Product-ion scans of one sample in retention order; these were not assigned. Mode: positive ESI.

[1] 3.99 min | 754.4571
# m/e	I(rel)
360.1956	100
296.1996	32
197.1304	26
263.1416	25
361.1988	20
395.2691	13
754.4562	12
169.1351	10
367.2729	6
297.2039	5
264.1441	4
492.3228	3
459.2626	3
362.2013	3
396.2708	3
198.1333	3
195.1158	3
393.2538	3
493.3211	2
129.1034	2
126.0567	2
171.1504	2

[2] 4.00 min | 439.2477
# m/e	I(rel)
197.1307	100
169.1366	67
360.1983	66
382.1753	64
263.1400	59
171.1143	52
120.0808	46
138.0514	37
181.1023	37
296.2004	37
388.7212	37
433.2435	36
198.1340	35
298.1780	32
237.1237	28
285.1231	28
347.2119	28
129.1037	28
235.1055	27
183.1516	24
153.1055	24
155.0869	24

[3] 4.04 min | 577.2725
# m/e	I(rel)
120.0768	100
285.1104	64
110.0679	58
191.1133	37
129.0984	17
213.0810	14
121.0817	11
219.1089	11
187.0651	10
277.1102	10
201.1173	9
251.1393	9
86.0932	9
231.1041	9
287.1389	9
192.1144	9
115.0821	8
399.1735	8
267.1006	7
226.1095	7
102.0515	7
433.2056	7

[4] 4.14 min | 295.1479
# m/e	I(rel)
120.0819	100
113.0366	21
222.1304	21
130.0668	19
103.0550	11
144.0824	11
121.0846	10
131.0722	9
204.0906	6
91.0554	5
205.1004	5
223.1314	5
118.0670	4
154.0662	4
182.0616	4
267.1529	4
132.0785	4
158.0607	3
171.0940	3
232.1156	3
203.0888	3
119.0734	3

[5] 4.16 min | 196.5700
# m/e	I(rel)
174.9754	100
156.9624	34
138.9572	15
116.9340	15
144.0814	14
164.9453	14
105.0709	13
143.0548	12
137.0676	12
130.9306	11
153.1072	11
154.0753	11
154.9378	11
110.0622	11
124.9987	11
124.1132	11
125.1054	11
172.9600	11
121.0709	11
109.9955	10
139.0858	10
182.0753	10

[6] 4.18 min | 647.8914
# m/e	I(rel)
360.2006	100
263.1463	87
361.2051	28
197.1348	19
129.1044	18
264.1479	17
523.3018	16
541.3125	16
211.1489	15
183.1552	13
230.1205	13
296.2069	11
312.2009	11
169.1382	11
329.2250	9
86.0975	9
136.0779	9
440.2608	8
542.3143	8
104.0545	7
110.0746	7
524.2982	7

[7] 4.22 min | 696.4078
# m/e	I(rel)
360.1953	100
263.1421	69
361.1992	24
129.1038	14
264.1462	11
86.0975	11
195.1156	9
638.3610	9
308.1998	8
409.2516	7
120.0821	7
167.1203	7
197.1319	6
362.2022	6
639.3601	6
199.1112	5
296.2000	5
169.1339	5
368.2085	5
110.0720	4
171.0749	4
537.3040	4

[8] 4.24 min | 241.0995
# m/e	I(rel)
167.0624	100
211.0883	100
223.0903	54
185.0728	48
169.0773	37
193.0783	33
140.0514	29
168.0658	24
186.0752	22
206.0868	21
212.0933	15
224.0918	10
170.0930	7
170.0774	6
194.0820	6
182.0943	6
195.0975	6
241.1007	6
94.0328	5
210.0208	5
222.0738	5
205.0771	5

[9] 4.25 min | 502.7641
# m/e	I(rel)
120.0859	100
502.7632	50
429.2278	44
358.6834	31
407.2126	31
287.1531	26
407.7123	22
429.7281	20
420.2228	19
309.1642	17
474.2210	16
396.7199	16
397.2172	15
349.6763	15
380.6972	14
480.7502	14
420.1749	13
384.2088	13
371.6913	13
323.1855	11
169.1395	10
359.1818	10

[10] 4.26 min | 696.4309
# m/e	I(rel)
360.2074	100
263.1508	70
361.2125	38
129.1075	31
638.3757	20
409.2587	15
264.1526	13
240.1466	9
541.3174	9
195.1228	9
197.1380	9
641.3787	8
199.1180	8
499.7237	7
500.2260	7
169.1354	7
610.3795	7
120.0860	7
383.1806	7
296.2018	7
212.1123	6
115.0878	6

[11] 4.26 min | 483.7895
# m/e	I(rel)
263.1506	100
169.1417	98
197.1381	93
296.2104	73
360.2062	50
395.2831	35
310.1528	34
409.2257	26
264.1527	24
381.2302	24
140.0774	22
361.2098	16
170.1443	16
292.1433	16
294.1924	14
184.1479	14
393.2663	13
297.2108	12
185.0999	11
396.2845	11
198.1393	11
195.1222	11

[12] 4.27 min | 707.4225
# m/e	I(rel)
360.2094	100
263.1518	86
129.1086	80
120.0863	60
84.0826	44
228.1422	43
171.0831	40
707.4204	32
141.0720	31
171.1577	30
200.1455	29
136.0825	29
183.1569	27
361.2099	26
167.1284	26
201.1313	26
705.3171	25
199.1523	25
171.1223	24
535.8364	23
242.1240	22
382.1914	22

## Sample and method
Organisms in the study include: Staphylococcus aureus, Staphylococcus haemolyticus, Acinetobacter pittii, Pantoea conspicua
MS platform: maXis
Method: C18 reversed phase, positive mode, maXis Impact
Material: bacterial isolate extract
Extract: 50% methanol
Data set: Metabolome vs Metagenome Project
